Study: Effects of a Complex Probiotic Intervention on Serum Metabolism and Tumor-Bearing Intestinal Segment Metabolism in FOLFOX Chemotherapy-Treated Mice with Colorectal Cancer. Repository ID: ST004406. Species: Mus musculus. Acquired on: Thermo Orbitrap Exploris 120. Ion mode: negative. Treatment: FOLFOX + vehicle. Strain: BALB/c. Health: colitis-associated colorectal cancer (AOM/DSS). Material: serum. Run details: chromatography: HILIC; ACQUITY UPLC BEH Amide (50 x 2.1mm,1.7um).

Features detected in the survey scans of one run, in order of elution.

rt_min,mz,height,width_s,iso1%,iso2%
2.59,146.045,1.3e5,3,-,-
2.59,262.048,1.0e5,5,-,-
2.59,404.062,7.2e4,3,-,-
2.59,425.122,6.6e4,6,-,-
2.59,309.057,5.2e4,8,-,-
2.59,87.045,4.3e4,5,-,-
2.59,165.068,4.2e4,6,-,-
2.59,340.032,4.0e4,4,-,-
2.59,204.063,3.8e4,3,-,-
2.59,402.088,3.7e4,7,-,-
2.59,236.004,3.4e4,14,-,-
2.60,249.048,4.8e5,3,-,-
2.60,351.131,1.2e5,3,-,-
2.60,265.022,7.5e4,3,-,-
2.60,204.012,6.3e4,5,-,-
2.60,279.046,3.4e4,23,-,-
2.61,160.061,2.0e6,3,7,-
2.61,283.077,1.2e6,5,8,15
2.61,228.083,5.8e5,4,-,-
2.61,330.166,3.8e5,3,13,-
2.61,256.058,3.2e5,4,-,-
2.61,278.087,2.4e5,14,-,-
2.61,356.152,2.1e5,3,-,-
2.61,340.124,2.0e5,2,-,-
2.61,327.191,1.8e5,3,-,-
2.61,197.092,1.4e5,10,-,-
2.61,216.087,1.2e5,3,-,-
2.61,432.249,1.2e5,3,-,-
2.61,317.147,1.1e5,2,-,-
2.61,99.028,1.0e5,10,-,-
2.61,304.033,6.9e4,3,-,-
2.61,113.035,5.7e4,5,-,-
2.61,156.066,5.1e4,3,-,-
2.61,74.024,5.1e4,4,-,-
2.61,204.078,5.0e4,3,-,-
2.61,382.134,5.0e4,3,-,-
2.61,198.089,4.7e4,3,-,-
2.61,252.098,4.4e4,4,-,-
2.61,351.073,4.3e4,3,-,-
2.61,241.144,3.8e4,3,-,-
2.61,329.108,3.5e4,5,-,-
2.61,100.040,2.9e4,6,-,-
2.62,131.090,2.1e6,3,5,2
2.62,344.134,1.7e6,5,18,3
2.62,103.035,1.4e6,12,-,-
2.62,385.160,6.3e5,3,18,-
2.62,366.202,3.9e5,3,17,-
2.62,307.083,3.7e5,5,12,-
2.62,288.075,3.6e5,5,-,-
2.62,293.207,3.5e5,3,-,-
2.62,252.062,3.5e5,6,12,-
2.62,212.090,3.4e5,3,9,-
2.62,158.082,3.1e5,3,-,-
2.62,369.177,3.0e5,3,-,-
2.62,214.108,2.9e5,6,-,-
2.62,102.038,2.2e5,11,-,-
2.62,191.019,2.0e5,6,-,-
2.62,383.145,1.9e5,3,-,-
2.62,174.076,1.9e5,3,-,-
2.62,319.090,1.6e5,3,-,-
2.62,364.281,1.5e5,3,-,-
2.62,288.060,1.5e5,3,-,-
2.62,398.265,1.4e5,3,-,-
2.62,228.064,1.3e5,3,-,-
2.62,427.171,1.2e5,3,-,-
2.62,236.104,1.1e5,8,-,-
2.62,244.082,1.1e5,8,-,-
2.62,299.098,1.1e5,4,-,-
2.62,342.158,9.5e4,3,-,-
2.62,262.092,9.0e4,5,-,-
2.62,175.097,8.9e4,3,-,-
2.62,359.149,8.3e4,3,-,-
2.62,215.109,8.2e4,4,-,-
2.62,225.064,8.2e4,5,-,-
2.62,85.029,7.4e4,6,-,-
2.62,301.058,7.2e4,3,-,-
2.62,241.038,7.0e4,4,-,-
2.62,361.070,5.1e4,5,-,-
2.62,215.064,5.1e4,7,-,-
2.62,217.107,4.5e4,3,-,-
2.62,170.079,4.5e4,6,-,-
2.62,220.082,4.4e4,4,-,-
2.62,416.095,4.2e4,3,-,-
2.62,163.024,3.9e4,5,-,-
2.62,132.099,3.9e4,3,-,-
2.62,408.130,3.7e4,3,-,-
2.62,208.118,3.7e4,4,-,-
2.64,152.995,2.0e6,3,3,-
2.64,189.066,1.3e6,5,12,-
2.64,179.055,1.0e6,5,7,-
2.64,101.024,6.5e5,4,-,-
2.64,366.108,5.9e5,5,-,-
2.64,87.020,2.4e5,5,-,-
2.64,310.150,2.3e5,4,-,-
2.64,274.002,1.9e5,3,-,-
2.64,200.092,1.7e5,6,-,-
2.64,208.028,1.5e5,7,-,-
2.64,333.058,1.1e5,3,-,-
2.64,272.098,1.1e5,9,-,-
2.64,71.014,8.9e4,5,-,-
2.64,291.094,8.3e4,5,-,-
2.64,286.964,8.2e4,3,-,-
2.64,267.082,8.0e4,5,-,-
2.64,306.086,7.5e4,4,-,-
2.64,337.094,7.2e4,5,-,-
2.64,313.169,5.9e4,3,-,-
2.64,237.972,5.8e4,4,-,-
2.64,269.087,5.8e4,4,-,-
2.64,288.962,5.4e4,3,-,-
2.64,157.025,4.9e4,10,-,-
2.64,177.040,4.5e4,5,-,-
2.64,221.800,4.3e4,5,-,-
2.64,186.076,3.6e4,7,-,-
2.64,154.062,3.6e4,4,-,-
2.64,173.048,3.5e4,5,-,-
2.64,223.027,3.5e4,17,-,-
2.64,359.118,3.3e4,3,-,-
2.64,225.795,3.3e4,4,-,-
2.64,155.020,3.3e4,11,-,-
2.64,291.050,3.2e4,7,-,-
2.64,210.016,3.1e4,5,-,-
2.64,538.236,3.1e4,5,-,-
2.64,199.010,3.0e4,9,-,-
2.65,119.034,1.1e6,3,6,-
2.65,283.029,3.1e5,4,-,-
2.65,188.082,2.6e5,5,-,-
2.65,159.040,1.8e5,8,-,-
2.65,374.144,1.5e5,4,-,-
2.65,185.012,1.5e5,3,-,-
2.65,209.066,1.5e5,6,-,-
2.65,88.040,1.5e5,4,-,-
2.65,150.022,1.4e5,3,-,-
2.65,165.033,1.4e5,3,-,-
2.65,99.008,1.3e5,6,-,-
2.65,154.036,1.1e5,19,-,-
2.65,384.198,1.1e5,3,-,-
2.65,439.192,1.1e5,3,-,-
2.65,410.146,9.9e4,3,-,-
2.65,365.088,9.2e4,5,-,-
2.65,207.077,8.5e4,3,-,-
2.65,313.039,7.9e4,4,-,-
2.65,244.098,7.5e4,5,-,-
2.65,267.123,7.2e4,3,-,-
2.65,263.057,7.1e4,4,-,-
2.65,324.092,6.3e4,6,-,-
2.65,217.061,5.6e4,5,-,-
2.65,235.083,3.9e4,5,-,-
2.65,135.031,3.4e4,31,-,-
2.65,139.014,3.2e4,5,-,-
2.65,125.035,2.9e4,16,-,-
2.65,316.118,2.8e4,3,-,-
2.66,281.098,1.3e6,4,11,-
2.66,215.032,1.1e6,5,7,30
2.66,176.092,9.4e5,3,-,-
2.66,398.165,7.0e5,3,-,-
2.66,437.213,6.6e5,3,-,-
2.66,322.076,3.9e5,3,-,-
2.66,428.176,3.3e5,3,17,-
2.66,303.080,3.1e5,3,-,-
2.66,254.079,2.9e5,3,-,-
2.66,406.151,2.5e5,3,-,-
2.66,193.035,1.9e5,5,-,-
2.66,457.235,1.9e5,11,29,-
2.66,102.056,1.3e5,4,-,-
2.66,300.105,1.3e5,3,-,-
2.66,396.118,1.0e5,5,-,-
2.66,256.076,1.0e5,3,-,-
2.66,481.202,1.0e5,3,-,-
2.66,321.080,9.9e4,3,-,-
2.66,199.058,7.2e4,9,-,-
2.66,159.056,6.9e4,13,-,-
2.66,473.238,6.0e4,5,-,-
2.66,251.078,5.2e4,10,-,-
2.66,190.050,5.2e4,3,-,-
2.66,232.064,5.2e4,8,-,-
2.66,325.077,4.5e4,3,-,-
2.66,396.150,4.2e4,4,-,-
2.66,195.050,3.7e4,4,-,-
2.66,158.045,3.5e4,9,-,-
2.66,431.219,3.5e4,8,-,-
2.67,141.016,2.0e6,5,-,-
2.67,397.114,4.1e5,5,-,-
2.67,635.282,2.7e5,4,-,-
2.67,128.071,1.9e5,3,-,-
2.67,188.092,1.1e5,4,-,-
2.67,247.039,1.0e5,6,-,-
2.67,395.099,9.7e4,6,-,-
2.67,336.134,9.3e4,3,-,-
2.67,219.977,9.0e4,6,-,-
2.67,481.235,8.2e4,10,34,-
2.67,143.991,7.1e4,10,-,-
2.67,354.102,4.7e4,7,-,-
2.67,381.083,3.2e4,3,-,-
2.68,245.042,2.7e5,7,-,-
2.68,146.045,2.3e5,3,-,-
2.68,303.070,4.1e4,3,-,-
2.69,433.235,3.2e5,11,24,-
2.69,203.045,1.2e5,13,-,-
2.69,332.153,9.1e4,3,-,-
2.69,229.007,8.6e4,6,-,-
